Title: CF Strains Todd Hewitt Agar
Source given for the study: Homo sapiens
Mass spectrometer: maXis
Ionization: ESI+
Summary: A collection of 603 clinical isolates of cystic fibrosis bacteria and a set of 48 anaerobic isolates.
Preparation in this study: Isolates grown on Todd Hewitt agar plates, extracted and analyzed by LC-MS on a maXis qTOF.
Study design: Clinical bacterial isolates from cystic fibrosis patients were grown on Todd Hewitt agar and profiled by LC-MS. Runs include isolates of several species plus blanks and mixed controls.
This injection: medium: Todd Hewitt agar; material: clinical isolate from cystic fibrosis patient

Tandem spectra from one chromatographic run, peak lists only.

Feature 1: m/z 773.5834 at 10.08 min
97.0672:9 111.1147:10 134.1355:13 158.1298:9 163.1081:10 175.1369:9 177.1168:8 184.0731:8 186.1235:10 195.0128:8 197.1213:9 219.1701:21 220.1782:8 233.1758:9 268.8585:8 278.1822:8 286.1833:7 290.8227:8 291.2127:10 441.2798:8 481.0280:9 511.3983:7 552.2149:8 621.4247:8 622.4261:8 749.9927:10 771.5026:10 773.5844:100

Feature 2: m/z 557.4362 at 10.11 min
151.0121:11 158.9637:12 162.0181:11 162.9049:14 162.9379:10 171.1020:12 184.8911:12 190.1640:17 216.0953:11 239.1430:11 242.8352:12 245.0290:17 252.9651:10 267.1236:10 270.0754:11 281.1540:13 284.8114:19 299.0775:12 326.8394:13 373.3460:11 434.2460:12 460.2673:13 546.3068:12 551.6446:11 555.0068:15 555.3721:15 555.4407:12 557.4359:100

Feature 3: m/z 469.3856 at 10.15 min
83.0857:8 88.9761:8 133.0901:8 149.0207:11 163.0625:11 176.0682:10 177.1090:10 184.8876:8 225.1604:8 235.0600:7 238.9775:7 253.0320:10 336.8091:7 353.1390:10 356.3291:10 373.1815:7 421.3691:8 427.0193:7 428.3061:7 429.3023:7 431.1372:10 431.3147:10 433.3856:9 463.9818:7 466.5718:9 467.1775:7 467.3785:7 469.3829:100

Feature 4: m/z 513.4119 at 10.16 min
109.1039:6 132.1012:7 133.0993:5 148.8338:8 175.0330:10 184.8833:7 189.1241:7 237.1188:7 257.2607:6 270.8148:6 271.2664:5 272.0429:8 283.2609:7 301.2410:6 311.0110:6 336.8104:5 369.2136:7 371.1409:6 381.7984:6 397.8033:7 400.8224:6 403.7969:5 465.1944:6 510.2571:7 511.2729:6 511.3898:6 511.5022:6 513.4091:100

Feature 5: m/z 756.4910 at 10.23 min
87.0450:19 117.0897:29 118.0921:13 145.0835:17 158.9659:13 164.0107:17 184.0692:13 200.1204:24 200.9496:14 203.1285:42 206.1425:13 220.0145:14 229.1421:17 233.1770:24 243.1503:14 258.1626:16 284.3132:13 289.2013:17 316.2039:15 393.2721:14 414.9540:16 441.2841:14 528.9397:17 609.5881:13 749.3234:17 754.0169:32 754.5374:16 756.4925:100

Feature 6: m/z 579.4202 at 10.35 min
105.0166:14 118.9684:14 175.0351:19 176.0650:16 184.8881:26 211.1325:13 223.0675:19 239.1585:13 254.0346:15 281.2503:15 289.1564:14 298.3384:14 302.8189:12 304.9777:15 326.3253:13 363.2353:12 381.2566:41 391.2774:37 409.2841:100 442.2900:12 449.9781:12 470.2101:13 525.2780:13 559.8874:12 577.3505:13 577.4140:21 577.5067:13 579.4195:67

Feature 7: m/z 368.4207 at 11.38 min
107.9641:11 120.0830:11 134.0197:6 154.9776:9 160.0421:8 176.0685:12 177.0656:5 183.1778:9 184.1612:4 184.8869:20 186.1684:8 209.1119:9 224.9711:5 246.1464:7 260.1859:11 281.1162:9 290.7941:7 324.3212:10 339.2668:11 342.0775:6 342.1768:5 349.3182:7 350.3184:6 351.8157:4 368.4192:100

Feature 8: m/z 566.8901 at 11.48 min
90.9766:25 141.9742:12 157.0823:10 158.9645:12 173.0405:12 174.0540:12 212.0912:13 214.9933:15 226.9524:24 227.0025:10 243.9424:12 259.1184:11 276.1546:9 281.2878:9 282.2794:100 283.2776:11 285.3041:10 285.8147:11 295.8665:11 299.3058:11 304.8307:10 310.3153:17 320.9772:13 327.3362:31 382.0057:10 507.3133:12 525.2816:11 562.0240:12

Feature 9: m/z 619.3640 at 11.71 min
68.0821:17 107.9652:12 158.0131:11 158.9651:14 164.0293:12 184.8867:12 210.0464:12 216.9185:12 218.0502:12 281.0423:13 301.2733:12 306.2521:15 351.7260:11 353.7982:18 383.0945:13 417.3770:15 475.2749:11 502.9929:13 568.3525:13 573.3660:13 573.4539:13 597.4161:12 615.6085:15 616.5790:19 617.1089:11 617.4299:11 617.5906:11 619.3685:100

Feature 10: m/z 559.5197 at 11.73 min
90.9794:12 120.9835:11 121.9892:11 134.0971:9 150.9374:14 151.0791:9 158.9685:9 162.0546:24 175.0260:9 225.2182:9 226.9488:10 230.9253:12 242.8541:13 258.9428:9 280.2766:9 295.0160:9 301.2218:9 312.9930:11 323.3040:12 325.3231:12 355.0448:9 355.1647:9 473.2665:11 482.9205:11 515.3150:16 519.2988:9 557.4391:17 559.5197:100

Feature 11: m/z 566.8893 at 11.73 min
135.0057:12 141.0309:13 158.9618:14 161.0111:14 162.0520:12 184.9788:17 216.9221:15 226.9509:100 281.2950:13 282.2755:14 294.7702:11 298.0203:14 298.9764:17 299.3062:13 301.9778:14 309.3354:14 312.9894:12 327.3319:11 328.3374:13 338.9704:17 362.9317:25 382.8537:11 435.3599:11 452.0631:13 453.7851:12 507.9993:11 522.9657:12 563.4584:11

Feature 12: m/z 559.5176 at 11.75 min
88.0466:8 163.0524:7 176.0313:8 176.0656:15 190.9685:17 203.1029:9 216.9197:13 226.9557:12 226.9777:8 227.9612:7 256.9621:8 286.8027:7 286.9879:7 334.3474:8 353.7969:8 356.9298:8 411.8219:8 420.8796:8 494.0297:7 505.4015:7 515.3166:8 515.3672:7 515.4213:8 516.3018:11 530.8393:8 557.4398:7 557.5023:7 559.5136:100

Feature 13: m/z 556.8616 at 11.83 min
89.0626:24 106.9492:29 148.9798:23 158.9615:24 162.0669:25 200.9616:29 216.9218:31 226.9523:100 259.9221:23 271.9781:24 276.9380:23 278.9962:24 294.9453:29 298.2888:33 306.3770:25 320.0766:25 327.2041:31 351.9196:23 352.8040:23 366.0890:24 443.2883:27 485.6538:23 518.9774:30 550.4526:25 553.7737:49 554.3845:27 555.2925:23 555.3496:37

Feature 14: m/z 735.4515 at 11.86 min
149.1035:10 158.9632:10 162.0515:10 163.0070:10 216.9327:16 226.9498:44 228.9531:13 258.1685:12 286.1797:27 287.1875:10 288.1996:34 289.1917:13 290.1729:10 313.0604:11 340.8899:11 341.0331:10 349.2355:11 402.9552:10 414.7729:11 429.0107:12 431.0183:11 468.9159:10 480.2405:12 481.8974:11 672.3472:11 689.4600:10 733.5209:16 735.4509:100

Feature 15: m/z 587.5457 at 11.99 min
67.9683:14 158.9602:15 185.9001:17 189.0603:14 199.1240:15 200.9544:15 216.9206:16 239.0193:12 243.9372:12 251.0110:13 262.9447:13 284.9056:11 312.0305:10 337.9540:12 352.8833:13 362.1865:12 387.2501:14 402.8607:11 402.9485:12 418.2457:11 457.3023:15 459.3195:15 475.2967:13 512.9439:10 531.3615:14 549.1897:12 585.5316:40 587.5428:100

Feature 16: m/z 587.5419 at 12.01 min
90.9738:8 107.9703:8 121.1003:10 135.0135:9 149.1363:10 158.1115:9 162.0528:7 175.0293:9 208.2418:10 210.1193:7 216.9237:8 226.9495:11 240.1329:9 295.0914:7 304.9736:9 312.9931:10 354.8912:7 362.1861:8 386.8625:7 474.3133:21 477.7872:8 497.0535:8 541.2886:7 545.4731:9 584.4496:9 585.5310:50 585.5955:8 587.5441:100

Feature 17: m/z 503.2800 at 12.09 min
120.9862:13 133.0854:13 140.9640:16 162.0517:20 175.0350:11 176.0641:22 184.8915:12 185.8847:11 202.1038:18 210.9482:10 212.2003:11 213.0177:10 252.9339:13 256.9013:12 302.2146:16 315.1121:11 320.8690:14 322.9627:11 341.1828:11 366.9859:15 400.2253:10 437.2385:13 439.1694:15 457.2732:12 458.2713:14 463.0057:11 501.3997:11 503.2795:100

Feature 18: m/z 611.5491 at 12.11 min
87.0441:18 134.0161:14 135.0058:13 139.0730:14 158.9625:13 200.9519:25 210.0488:13 216.9707:11 262.9013:14 272.9820:12 277.1361:15 282.2782:12 302.1704:12 311.2885:13 311.3341:14 327.3439:13 374.9277:12 385.0806:12 415.2466:12 501.6863:11 530.0022:16 541.8664:13 544.3542:14 563.5746:13 564.5540:12 608.1572:13 609.4227:13 611.5479:100

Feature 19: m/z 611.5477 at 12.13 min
80.9204:13 80.9508:10 87.0482:8 107.9693:10 134.9986:7 147.0087:9 158.9541:9 199.8332:8 200.9530:10 216.9230:8 217.9268:8 224.8987:9 226.8168:9 282.9818:9 283.2829:8 284.2641:9 304.0121:8 310.3112:9 337.2409:9 404.9816:9 410.8677:8 456.8471:8 474.1313:9 535.2242:8 566.5670:10 602.6312:9 609.3151:15 611.5510:100

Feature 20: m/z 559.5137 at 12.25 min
90.9735:11 158.9605:21 162.9910:10 190.9267:9 212.2432:11 213.0172:13 216.9330:9 218.9189:10 218.9596:8 226.0226:11 226.9518:31 237.1425:12 247.1712:10 259.2415:9 284.8155:15 285.0068:14 311.2625:9 313.2613:12 333.1696:11 336.8044:9 515.3170:13 516.3111:18 517.3262:9 528.5728:11 542.5535:9 557.4299:12 557.4816:11 559.5116:100

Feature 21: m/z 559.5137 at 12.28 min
90.9747:12 108.0842:13 116.0805:10 132.9863:11 158.9614:19 163.0035:11 176.0674:10 177.0606:9 190.9265:9 199.1409:10 216.9199:20 218.9240:12 226.9510:32 232.8909:11 280.2574:11 284.2853:15 284.8185:12 320.0600:11 357.0822:12 403.0525:12 445.0532:9 491.0186:11 495.2610:10 510.7405:10 515.3180:14 543.3543:12 556.5192:12 559.5154:100

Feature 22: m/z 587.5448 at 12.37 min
82.9476:16 157.1258:8 158.9655:11 161.8227:9 162.9962:10 174.2203:9 176.0645:23 187.9929:12 190.9674:10 216.9187:11 312.0373:11 313.0405:9 317.1960:9 318.8622:10 352.8943:9 353.3486:12 381.8351:11 383.7098:13 386.9643:9 394.8803:9 416.3949:8 502.8589:12 511.3959:13 533.0095:9 545.0091:10 554.8549:9 585.5280:24 587.5428:100

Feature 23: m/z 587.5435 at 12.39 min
90.9783:8 98.9185:9 132.1553:8 158.9623:12 176.0302:9 176.0674:8 176.9942:8 178.0245:9 182.8928:9 184.8822:12 200.9542:7 218.9172:7 226.9446:13 243.9464:14 244.9658:7 252.8767:9 291.2248:7 326.3280:8 391.1166:8 459.3192:16 469.9891:8 506.2569:12 543.4450:8 561.3687:7 565.3793:7 585.5264:14 585.7192:8 587.5438:100

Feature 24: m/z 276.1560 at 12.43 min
53.9408:10 60.9871:10 91.0521:10 97.0647:10 104.0508:11 105.0713:14 118.0657:11 130.0676:9 146.0577:23 146.0979:16 147.0622:39 174.0496:9 174.0917:12 175.0614:100 178.0457:12 178.0855:10 186.0517:14 188.0283:15 188.0658:31 189.0726:27 191.0844:14 202.0860:28 203.0846:24 204.0888:13 233.1333:19 244.1316:14 274.0221:10 274.1758:38

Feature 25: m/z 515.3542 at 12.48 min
89.0643:17 107.9628:17 126.9947:15 151.0760:13 159.9653:14 161.0155:14 162.0500:13 175.0300:11 176.0651:39 177.0721:13 190.9879:12 207.2232:15 226.9479:13 243.0019:11 303.8277:11 308.8379:16 311.8883:13 313.0233:13 352.8480:13 405.1926:13 411.2778:13 462.1470:14 470.0612:13 470.3155:11 479.3647:13 483.1720:12 513.3858:22 515.3547:100

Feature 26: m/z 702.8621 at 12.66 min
133.0858:13 158.9624:23 161.0132:8 162.0526:8 166.9315:11 206.8916:11 218.9147:8 221.1429:8 226.9513:100 227.9543:12 230.2454:8 232.0165:9 243.9373:10 256.9625:8 260.1644:14 260.9357:9 310.1043:8 312.0373:9 313.0378:8 362.9265:14 372.1461:10 424.2682:11 430.9111:15 468.2102:8 486.8765:9 505.8852:9 645.3762:9 665.4321:8

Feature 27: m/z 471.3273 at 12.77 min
108.0058:11 134.0202:10 176.0334:10 200.9549:21 206.8993:5 226.8993:15 267.1170:11 269.9969:6 278.0326:11 284.2591:10 353.2652:11 357.1806:9 358.8959:12 364.8975:9 393.3463:10 406.9619:8 413.2826:9 420.3322:11 427.1662:6 428.2804:11 428.3092:12 468.2899:8 469.2540:12 469.3272:11 469.3867:9 471.3289:100

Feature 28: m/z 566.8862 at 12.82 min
90.9748:13 108.8651:11 154.9412:13 158.9638:46 162.0543:12 175.0326:10 184.8858:12 200.9495:20 205.0906:13 208.9491:12 226.9493:100 228.9554:10 246.9936:10 252.8737:10 257.1370:10 282.2860:10 283.2481:10 284.2795:11 310.3223:10 311.3298:13 427.3023:11 452.9866:10 496.9983:10 500.9816:14 503.0305:11 564.4512:15 564.5362:11 565.3678:11

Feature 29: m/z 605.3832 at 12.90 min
140.9571:10 140.9760:12 175.0384:10 184.8915:10 203.1341:9 216.9207:12 217.9262:6 270.0303:9 287.1463:8 295.8929:10 376.2989:8 405.2966:8 419.2378:7 442.9441:11 473.3078:7 537.2482:10 537.3915:100 538.3970:51 539.3900:17 540.4138:9 585.5257:10 591.3704:8 598.1140:12 601.2491:7 601.5173:9 602.4928:9 603.4048:31 603.4963:10

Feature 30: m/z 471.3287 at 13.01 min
90.9748:13 131.0430:16 135.0026:10 140.0661:11 158.0124:9 188.9080:10 197.9623:12 200.9518:12 218.9101:11 230.2508:12 250.0963:9 260.1616:9 270.9683:10 337.0642:7 370.8538:6 406.0407:8 427.2161:7 427.2819:13 454.4391:5 457.9463:5 469.3796:15 471.3235:100

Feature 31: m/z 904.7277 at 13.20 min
117.0595:10 203.1336:10 226.9512:85 227.9577:16 242.1583:10 242.2364:10 242.2825:100 243.2804:16 244.2237:18 278.9384:11 337.9404:10 352.9105:11 362.9262:41 362.9732:10 409.9151:10 430.9101:56 431.9186:13 452.0685:11 465.2150:11 498.8893:11 540.8792:10 566.8841:24 607.3793:11 660.7864:10 663.4624:21 664.4552:20 685.4232:16 728.9581:10

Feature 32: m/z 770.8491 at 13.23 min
90.9728:7 135.0071:9 158.9582:11 179.0080:7 184.0702:9 194.9991:27 226.9504:100 226.9906:10 227.9547:9 229.2321:7 242.9268:8 294.9375:25 352.8897:8 362.9208:39 362.9939:7 371.0103:8 381.9065:8 427.8528:9 430.8351:7 430.9138:17 455.2060:7 524.8277:14 582.7999:7 684.5803:7 686.4592:8 717.9434:8 728.7811:7 750.7652:7

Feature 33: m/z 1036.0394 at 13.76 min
106.9611:6 115.0333:21 282.9573:9 465.2113:9 570.6129:6 585.0008:8 652.4382:9 682.6840:5 824.9477:12 841.1855:12 846.3479:11 858.1696:9 863.0859:16 871.4636:12 871.7336:11 873.5834:11 873.6951:13 878.5908:7 879.7225:5 912.9915:10 927.7734:8 939.8196:6 943.8585:8 943.9912:100 944.9975:47 1013.9695:10
